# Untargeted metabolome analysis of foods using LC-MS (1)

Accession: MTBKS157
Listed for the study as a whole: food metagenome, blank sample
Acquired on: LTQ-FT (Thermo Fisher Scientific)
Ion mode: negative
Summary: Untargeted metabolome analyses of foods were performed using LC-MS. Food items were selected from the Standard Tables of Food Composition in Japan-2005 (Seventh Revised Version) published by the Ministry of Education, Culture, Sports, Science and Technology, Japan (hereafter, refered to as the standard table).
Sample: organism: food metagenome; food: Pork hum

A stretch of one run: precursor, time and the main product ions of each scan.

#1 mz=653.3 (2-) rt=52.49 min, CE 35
293.3,5 329.3,47 401.2,5 431.3,10 473.5,10
491.2,31 592.5,6 622.4,9 630.5,100 631.3,24
632.0,50 635.4,5 1245.5,5 1246.5,4

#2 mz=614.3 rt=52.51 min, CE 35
431.4,3 463.3,11 475.3,4 543.3,3 555.3,100

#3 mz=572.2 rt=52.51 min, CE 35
449.3,10 474.4,5 492.3,100 511.3,6 529.2,15

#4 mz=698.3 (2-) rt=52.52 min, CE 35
516.5,4 524.4,4 554.3,5 614.1,9 637.1,3
645.2,7 654.4,28 655.4,6 675.2,100 676.2,6
688.6,5 1291.5,15 1306.5,4 1351.7,4

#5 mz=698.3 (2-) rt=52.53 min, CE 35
654.3,12 675.2,100 1291.6,4

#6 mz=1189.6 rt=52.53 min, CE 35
719.3,8 749.5,4 835.6,6 881.4,15 923.4,6
925.5,24 949.4,4 967.5,29 1009.5,25 1025.6,21
1043.5,17 1061.5,9 1129.5,20 1147.6,100

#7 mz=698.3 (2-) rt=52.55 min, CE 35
614.4,10 645.2,5 654.4,20 671.0,6 675.2,100
676.0,8 679.5,7 680.3,5 1291.6,4 1305.4,5
1351.5,6

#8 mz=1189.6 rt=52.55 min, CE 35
605.5,6 719.6,8 763.5,5 881.4,9 899.7,10
925.5,13 967.5,40 1009.6,27 1025.7,8 1027.6,9
1043.6,28 1061.6,10 1129.6,22 1147.6,100

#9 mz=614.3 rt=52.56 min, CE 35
463.3,11 475.4,5 525.3,4 543.2,4 555.3,100
556.3,31

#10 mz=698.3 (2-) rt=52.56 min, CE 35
645.2,3 654.4,8 675.2,100 1291.7,3

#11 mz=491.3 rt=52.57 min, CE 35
195.2,3 211.1,16 293.3,14 311.3,54 313.4,18
329.3,100 353.3,3 391.3,5 473.4,10

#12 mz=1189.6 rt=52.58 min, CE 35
719.5,8 763.5,6 863.5,4 881.5,10 899.7,6
907.3,6 925.6,9 967.6,28 1009.5,19 1025.5,15
1043.5,26 1061.6,8 1129.7,24 1147.5,100

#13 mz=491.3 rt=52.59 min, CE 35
211.1,19 293.4,10 311.3,59 313.3,15 329.3,100
330.3,3 353.4,3 391.2,5 473.4,11

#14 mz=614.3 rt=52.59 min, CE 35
463.3,10 475.3,4 543.3,4 555.3,100 556.3,22

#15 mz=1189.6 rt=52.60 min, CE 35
719.4,10 881.5,13 925.7,20 967.4,36 968.6,12
1009.5,33 1010.6,13 1025.6,13 1026.7,11 1043.5,27
1044.5,20 1129.5,31 1147.5,100 1148.6,60

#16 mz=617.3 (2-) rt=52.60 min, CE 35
463.3,5 464.3,3 465.4,4 557.2,100 558.3,18
564.3,4 573.4,27 594.3,26 1129.5,8 1189.6,58

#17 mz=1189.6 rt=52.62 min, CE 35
719.5,9 881.5,12 925.5,10 967.4,33 968.5,9
1009.5,20 1010.6,12 1025.5,10 1043.5,25 1044.5,11
1129.6,16 1130.4,8 1147.6,100 1148.6,54

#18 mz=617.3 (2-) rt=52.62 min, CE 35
463.3,6 465.4,5 527.3,3 544.9,4 556.2,8
557.3,100 558.3,14 564.3,5 573.4,25 594.2,47
1129.6,8 1189.5,82

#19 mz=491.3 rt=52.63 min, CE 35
211.2,18 293.4,12 311.3,50 313.4,16 329.3,100
353.3,4 391.2,4 455.3,3 473.3,9

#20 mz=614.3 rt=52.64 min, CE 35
463.3,10 464.4,3 543.3,4 555.3,100 556.3,29

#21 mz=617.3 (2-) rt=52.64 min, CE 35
557.6,7 558.3,18 564.2,6 573.5,43 594.4,57
1129.6,8 1130.7,3 1189.5,100 1190.7,28

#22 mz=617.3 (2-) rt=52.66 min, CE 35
463.3,7 464.4,5 465.4,4 545.3,5 556.7,28
557.3,95 558.2,18 564.3,7 573.4,44 594.2,62
1129.6,10 1189.6,100

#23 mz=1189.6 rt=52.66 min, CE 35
719.5,10 881.6,12 925.5,12 926.6,9 967.5,36
968.6,12 1009.4,26 1010.6,11 1025.5,12 1043.5,30
1044.5,12 1129.6,24 1147.5,100 1148.5,65

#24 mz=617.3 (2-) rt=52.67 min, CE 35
534.6,3 543.6,3 557.6,5 558.3,16 564.2,14
573.5,65 594.4,99 1129.6,12 1130.7,3 1189.6,100
1190.6,35

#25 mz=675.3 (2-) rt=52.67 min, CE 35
606.3,8 624.4,7 631.3,15 633.4,5 645.3,12
652.2,60 654.3,100 656.8,8 657.7,7 973.7,5
1231.6,5 1245.5,4 1291.6,13 1305.8,10

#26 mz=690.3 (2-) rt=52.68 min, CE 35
539.4,4 631.4,14 637.4,5 645.4,3 646.4,22
647.7,3 667.3,100 668.4,12 672.5,8 681.5,4
1275.7,4 1335.6,24

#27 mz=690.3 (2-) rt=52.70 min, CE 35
574.2,4 631.4,14 637.2,5 639.7,6 644.7,4
646.4,25 654.1,4 666.1,4 667.3,100 668.2,7
671.7,5 1215.9,4 1275.3,5 1335.6,29

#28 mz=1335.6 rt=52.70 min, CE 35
863.6,13 881.5,21 925.5,12 967.6,31 1009.6,18
1025.5,27 1027.5,12 1043.4,21 1171.6,50 1189.6,100
1231.5,25 1275.6,52 1293.6,85 1317.5,41

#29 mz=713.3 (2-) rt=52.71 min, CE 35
511.3,18 519.2,34 565.8,39 653.1,47 667.6,41
669.6,59 677.3,18 689.7,100 693.7,37 694.8,81
695.7,50 703.6,24 892.6,18 1336.6,69

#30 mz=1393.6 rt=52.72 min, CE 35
877.5,25 1025.6,18 1043.6,16 1051.5,14 1169.5,24
1187.6,72 1205.5,77 1229.5,22 1247.6,67 1289.5,34
1333.6,88 1351.6,100 1375.1,14 1375.7,26
